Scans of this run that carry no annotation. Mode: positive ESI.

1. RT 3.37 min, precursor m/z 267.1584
267.1572 100
99.0445 50
249.1482 45
107.0858 40
81.0705 37
93.0703 35
191.1067 34
109.0651 34
231.1378 33
183.1016 32
121.1027 32
209.1169 31
123.0806 30
95.0860 30

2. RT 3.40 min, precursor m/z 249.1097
93.0704 100
107.0496 96
145.1030 93
107.0859 92
99.0455 91
105.0700 91
121.1027 86
131.0857 86
149.0960 83
85.0654 78
135.0804 76
109.0663 75
189.1271 72
133.1013 72

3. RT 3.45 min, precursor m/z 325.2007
183.1015 100
99.0444 86
123.0805 76
107.0858 66
95.0859 63
125.0961 61
109.1014 61
93.0704 59
325.2033 58
109.0650 58
81.0704 55
121.1013 54
267.1587 54
83.0496 53

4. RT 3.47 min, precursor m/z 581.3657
184.0733 100
581.3580 93
86.0969 7
153.0546 4
185.0768 4
325.1073 4
167.0700 3

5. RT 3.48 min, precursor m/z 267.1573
99.0444 100
121.1013 81
95.0860 78
249.1480 76
93.0703 70
209.1170 70
107.0858 68
97.0652 67
181.1222 67
231.1378 65
123.0806 64
81.0705 62
191.1064 62
109.0651 61

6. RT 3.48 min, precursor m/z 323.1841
323.1819 100
135.0804 39
123.0805 38
99.0445 36
95.0860 34
107.0859 33
109.0650 31
93.0703 29
125.0963 26
83.0497 25
95.0495 25
153.0909 24
81.0705 24
149.0960 22

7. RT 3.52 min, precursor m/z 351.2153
351.2141 100
293.1738 11
333.2047 8
209.1168 7
183.1015 7
99.0444 7
251.1251 6
149.0961 5
107.0859 5
123.0805 4
125.0961 4
167.1066 4
93.0702 4
109.0650 4

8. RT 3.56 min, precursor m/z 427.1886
99.0444 100
125.0962 94
123.0441 92
151.0389 82
177.0544 78
107.0859 76
109.0650 73
275.1271 71
93.0703 69
95.0496 65
83.0497 65
127.0753 63
123.0805 63
95.0859 55

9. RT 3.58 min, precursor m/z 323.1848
323.1888 100
99.0445 52
86.0969 43
95.0859 41
121.0649 41
107.0858 40
109.0651 40
135.0804 40
123.0806 39
93.0704 38
91.0547 37
289.1845 33
95.0496 33
153.0909 32

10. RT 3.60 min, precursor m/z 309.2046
309.2088 100
99.0444 39
137.0597 38
162.0674 35
123.0805 32
133.0648 31
107.0494 31
291.2001 31
107.0858 28
235.0751 27
125.0961 26
109.0650 25
163.1116 25
161.0596 22

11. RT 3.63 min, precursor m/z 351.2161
351.2143 100
99.0445 17
333.2056 14
183.1016 12
101.0601 12
209.1203 11
293.1738 10
125.0978 10
109.0651 9
149.0960 9
107.0871 9
123.0806 9
95.0859 9
93.0704 8

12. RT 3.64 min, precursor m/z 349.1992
349.1984 100
99.0445 5
333.2114 5
175.0730 5
183.1015 4
293.1741 4
125.0963 4
101.0601 4
109.0651 3
107.0858 3
190.0965 3
149.0960 3
209.1202 3
93.0704 3

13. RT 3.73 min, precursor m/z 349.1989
349.1984 100
99.0445 5
125.0963 5
333.2115 5
107.0858 3
149.0961 3
109.0651 3
183.1017 2
209.1202 2
93.0713 2
123.0807 2
293.1740 2
175.0732 2
315.1958 2

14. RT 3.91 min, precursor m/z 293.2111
95.0860 100
107.0858 100
275.2048 93
123.0806 85
151.1117 81
99.0444 80
93.0704 79
81.0705 76
109.1015 71
119.0857 70
125.0962 64
127.1118 62
121.1013 60
133.1012 59

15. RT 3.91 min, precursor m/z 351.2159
351.2144 100
99.0446 11
107.0860 10
93.0704 10
123.0804 9
125.0962 9
121.1013 8
119.0857 8
109.0652 8
95.0859 8
81.0704 7
149.0979 7
333.2101 7
135.0806 6

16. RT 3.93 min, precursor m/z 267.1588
267.1618 100
99.0445 67
249.1481 66
209.1173 60
107.0859 54
81.0704 53
121.1014 52
95.0860 50
93.0704 44
85.0654 42
125.0962 40
231.1382 40
191.1065 39
123.0807 38

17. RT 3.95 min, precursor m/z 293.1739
293.1770 100
99.0445 41
107.0859 36
95.0860 36
123.0806 35
99.0808 34
275.2047 31
81.0704 31
149.0959 30
93.0703 30
133.1012 29
147.1167 26
119.0858 25
121.1014 24

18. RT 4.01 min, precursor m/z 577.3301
577.3353 100
141.0911 11
125.0963 11
97.0652 10
463.2666 9
123.0806 8
227.1311 7
111.0807 6
107.0859 6
437.2515 6
401.2183 6
99.0446 6
83.0497 5
109.0651 5

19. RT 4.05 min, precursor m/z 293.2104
233.1325 100
105.0702 88
95.0860 81
107.0858 75
149.0960 75
209.1170 71
99.0444 70
91.0547 66
127.1118 66
123.0806 61
95.0495 61
81.0705 61
133.1012 60
275.2046 60

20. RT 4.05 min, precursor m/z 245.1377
125.0962 100
189.1121 90
97.1016 81
124.0871 45
107.0859 25
83.0861 24
227.1275 21
171.1039 18
115.0756 15
81.0705 13
126.1010 11
153.0912 11
109.1027 11
93.0714 11

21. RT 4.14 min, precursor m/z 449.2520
227.1272 100
193.1203 100
125.0962 86
351.2144 83
99.0444 82
107.0859 66
245.1417 63
191.1046 59
123.0806 58
165.0906 56
109.1015 55
93.0704 53
81.0704 52
95.0860 52

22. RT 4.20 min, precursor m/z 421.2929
109.0652 100
125.0963 95
95.0860 94
403.2856 93
123.0806 88
123.0437 88
107.0859 82
93.0703 79
226.2165 74
99.0456 73
81.0706 72
109.1015 62
133.1014 61
95.0496 60

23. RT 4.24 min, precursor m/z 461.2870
226.2164 100
328.2479 53
227.2197 19
329.2513 13

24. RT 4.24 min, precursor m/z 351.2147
351.2141 100
95.0860 11
99.0446 10
93.0713 10
107.0859 9
81.0704 8
125.0964 8
333.2113 8
109.1016 8
133.1013 8
109.0651 7
123.0806 7
121.1013 7
111.0810 6

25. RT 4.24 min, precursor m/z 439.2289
95.0860 100
211.0939 91
125.0963 89
109.1015 83
107.0859 83
318.2787 77
99.0455 74
93.0704 71
149.0961 70
163.1118 66
267.1245 65
81.0705 65
227.1270 64
123.0820 62

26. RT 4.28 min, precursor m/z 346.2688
242.2383 100
241.2353 61
240.2319 35
226.2162 26
243.2409 16
227.2197 15

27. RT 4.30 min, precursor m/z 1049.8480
365.2773 100
366.2804 21
307.2716 20
262.2138 17
126.0527 15
240.2319 12
707.5651 9
708.5676 4
308.2747 4

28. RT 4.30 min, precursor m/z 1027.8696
240.2317 100
343.2950 24
241.2350 16
344.2981 5

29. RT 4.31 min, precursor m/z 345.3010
241.2350 100
240.2319 32
242.2379 21
241.2120 5

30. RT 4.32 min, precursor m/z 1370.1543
240.2318 100
343.2950 30
241.2351 12
344.2982 5
685.5826 4

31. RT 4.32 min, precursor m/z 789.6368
240.2318 100
365.2772 38
241.2351 17
262.2182 9
343.3003 8
307.2762 7
126.0542 7
371.1547 6
240.2091 6

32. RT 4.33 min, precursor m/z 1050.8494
365.2772 100
366.2804 34
307.2714 18
262.2138 18
126.0526 17
240.2319 16
707.5648 8
708.5674 6
308.2747 6
263.2170 5
367.2829 4
241.2351 4

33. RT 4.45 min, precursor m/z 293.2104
93.0703 100
293.2143 99
95.0859 87
107.0858 86
125.0962 83
81.0705 74
151.1116 73
277.2198 69
211.0752 59
109.1015 59
121.1013 57
119.0857 57
127.1117 56
111.0806 56

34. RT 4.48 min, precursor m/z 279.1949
279.1989 100
81.0705 85
95.0860 84
99.0444 81
109.1014 49
149.0253 49
151.1118 47
109.0664 41
93.0713 40
107.0858 40
99.0810 38
193.0858 37
121.1028 37
105.0702 36

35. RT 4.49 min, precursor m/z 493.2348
125.0978 100
107.0870 98
109.0650 75
109.1027 70
99.0446 69
95.0860 63
93.0703 63
149.0982 59
163.1138 57
81.0705 55
123.0821 51
133.1029 50
85.0662 50
95.0497 50

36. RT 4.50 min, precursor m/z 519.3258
107.0859 100
125.0963 99
95.0861 75
461.2924 73
81.0704 72
99.0445 67
109.0650 61
93.0702 59
123.0807 59
109.1013 59
133.1013 55
121.1012 50
135.0805 49
95.0496 48

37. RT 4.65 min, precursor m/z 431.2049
133.0648 100
298.2738 25
134.0681 11
299.2769 6
297.1329 5
111.0443 3
129.0547 3

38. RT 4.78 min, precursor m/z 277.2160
81.0704 100
95.0859 92
93.0703 68
107.0859 68
105.0702 64
233.1325 59
91.0547 56
121.1014 54
135.1169 50
133.1012 50
109.1014 48
119.0856 44
149.0252 42
109.0650 40

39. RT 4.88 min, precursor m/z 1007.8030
268.2632 100
371.3264 22
269.2664 18
372.3297 5

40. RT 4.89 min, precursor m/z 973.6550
268.2632 100
269.2664 19
371.3263 12

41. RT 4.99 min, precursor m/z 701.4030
163.0034 100
345.1702 56
346.1733 12
227.1270 5
539.3182 4
125.0961 4
144.9928 4
164.0067 3
107.0858 3
89.0601 3
95.0860 3

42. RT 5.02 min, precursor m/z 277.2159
81.0705 100
95.0860 95
93.0703 87
107.0858 82
121.1013 71
135.1167 71
109.1014 60
105.0702 55
149.0232 53
91.0546 52
119.0857 52
133.1012 44
151.1116 42
147.1170 41

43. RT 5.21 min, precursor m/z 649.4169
649.4131 100
297.2397 60
298.2430 15
184.0732 3
294.2039 3
89.0602 2
227.1999 2
125.0962 2
449.2345 2

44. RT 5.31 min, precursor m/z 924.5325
385.2919 100
386.2952 22
429.3180 15
465.2484 5
430.3218 4

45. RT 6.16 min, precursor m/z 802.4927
677.4803 100
678.4836 44
721.5062 13
722.5098 13
227.2003 6
89.0602 6
679.4867 6
133.0859 4
723.5143 4

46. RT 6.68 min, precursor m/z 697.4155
617.4591 100
618.4628 42
573.4332 32
619.4662 6
574.4376 5

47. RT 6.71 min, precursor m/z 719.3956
719.3978 100
599.4476 15
485.3810 12
529.4077 10
640.5333 7
600.4524 6
89.0604 5
112.0883 3
133.0875 3
595.4857 2
486.3893 2
85.1021 1
117.0919 1
530.4183 1

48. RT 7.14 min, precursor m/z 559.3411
279.0269 100
222.9647 54
335.0894 17
280.0303 14
204.9574 7
281.0288 6
89.0609 6
128.9245 6
223.9701 6
112.0883 6
278.9987 6
117.0922 5
149.0983 5
463.4053 5

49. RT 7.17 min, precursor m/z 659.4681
659.4646 100
89.0601 11
419.2625 7
117.0920 4
87.0452 4
133.0872 4
177.1138 2
85.1024 2
491.2818 2
575.4923 1
214.0990 1
270.1600 1
544.1910 1
467.2801 1

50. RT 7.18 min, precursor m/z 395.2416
395.2400 100
349.2407 35
303.2337 10
349.1949 7
331.1822 4
350.2423 4
173.0128 4
177.0076 4
85.0659 3
304.2364 3
112.0880 3
350.1964 3
85.1025 3
85.0772 2

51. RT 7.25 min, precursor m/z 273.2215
273.2209 100
90.0564 21
150.1045 15
174.0086 12
165.0105 8
110.0727 7
111.0812 6
232.0721 6
201.1651 6
151.0989 3
95.0866 3
167.0081 3
136.0882 3
97.0769 3

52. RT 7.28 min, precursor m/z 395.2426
395.2399 100
349.2337 36
303.2341 12
350.2435 12
331.1836 10
349.1949 6
110.0722 5
85.0772 4
112.0884 3
189.0079 3
332.1834 3
350.2033 2
206.1206 2
169.0210 2

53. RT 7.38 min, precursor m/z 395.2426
395.2408 100
349.2339 35
350.2442 8
303.2344 8
349.1944 4
174.9919 3
173.0120 3
331.1822 3
189.0074 3
90.9776 3
112.0879 2
333.1801 2
304.2366 2
306.2567 2

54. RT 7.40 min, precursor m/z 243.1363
202.1087 100
161.0822 88
220.1189 71
243.1361 40
179.0926 30
226.1802 22
203.1143 16
107.9683 12
136.0883 11
120.0571 11
221.1252 10
110.0727 10
162.0900 10
163.0999 8

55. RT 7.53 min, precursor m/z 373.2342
327.2263 100
90.9771 65
373.2375 24
328.2361 22
329.2481 6
254.2492 5
328.2015 5
255.2340 5
275.7852 4
127.8421 4
273.0322 4
116.9296 4
197.8976 3
197.8797 3

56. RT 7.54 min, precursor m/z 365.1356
365.1358 100
110.0726 13
322.3135 11
320.2994 7
184.8895 6
319.2279 5
151.0990 4
162.9999 4
357.0558 4
89.0610 4
112.0878 4
90.9777 4
122.0975 3
162.1044 3

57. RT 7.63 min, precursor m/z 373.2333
327.2262 100
90.9771 68
373.2385 27
328.2308 24
254.2519 9
255.2357 8
327.1925 7
283.2654 5
284.2683 4
255.2119 3

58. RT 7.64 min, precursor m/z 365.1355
365.1360 100
322.3104 19
320.3000 12
184.8903 7
110.0723 5
151.0988 4
129.9884 4
303.2363 4
89.0603 3
90.9779 3
262.2161 3
95.0614 3
319.2281 3
162.9991 3

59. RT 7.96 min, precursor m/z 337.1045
337.1042 100
296.1504 12
290.8775 10
315.8848 8
308.8129 7
292.8809 7
149.0732 7
274.8683 6
314.8605 6
272.8734 5
314.8244 3
248.8868 2
326.8214 2
84.9608 2

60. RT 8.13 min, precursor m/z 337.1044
337.1038 100
315.8906 12
225.9703 2
245.8910 2
314.8807 2
332.8650 2
315.8584 2
290.1422 2
208.8052 2

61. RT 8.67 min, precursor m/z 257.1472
140.0681 100
257.1492 15
253.8849 11
217.9616 7
234.9543 4
218.9305 4
141.0724 4
197.8930 4
200.9204 3
215.9037 3

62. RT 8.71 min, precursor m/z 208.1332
203.9382 100
149.0598 74
208.1363 70
184.9691 67
185.9275 30
84.9611 16
192.1045 15
174.9869 12
177.0552 9
107.0500 8
151.0403 7
143.9984 7
151.1133 6
204.9397 6

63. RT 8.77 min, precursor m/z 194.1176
194.1208 100
135.0460 43
170.9758 9
141.9724 4
136.0494 4
89.0613 4
142.9804 4
107.0496 3
113.9654 3
172.9804 3
188.9252 3
171.0383 2
172.9543 2
149.9618 2

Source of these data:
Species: Homo sapiens
Instrument: Q Exactive
Preparation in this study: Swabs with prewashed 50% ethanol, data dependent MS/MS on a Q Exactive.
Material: skin or object surface swab
Extract: 50% ethanol swab
Title: MS Group 4 Person 4.1 through 4.4
Repository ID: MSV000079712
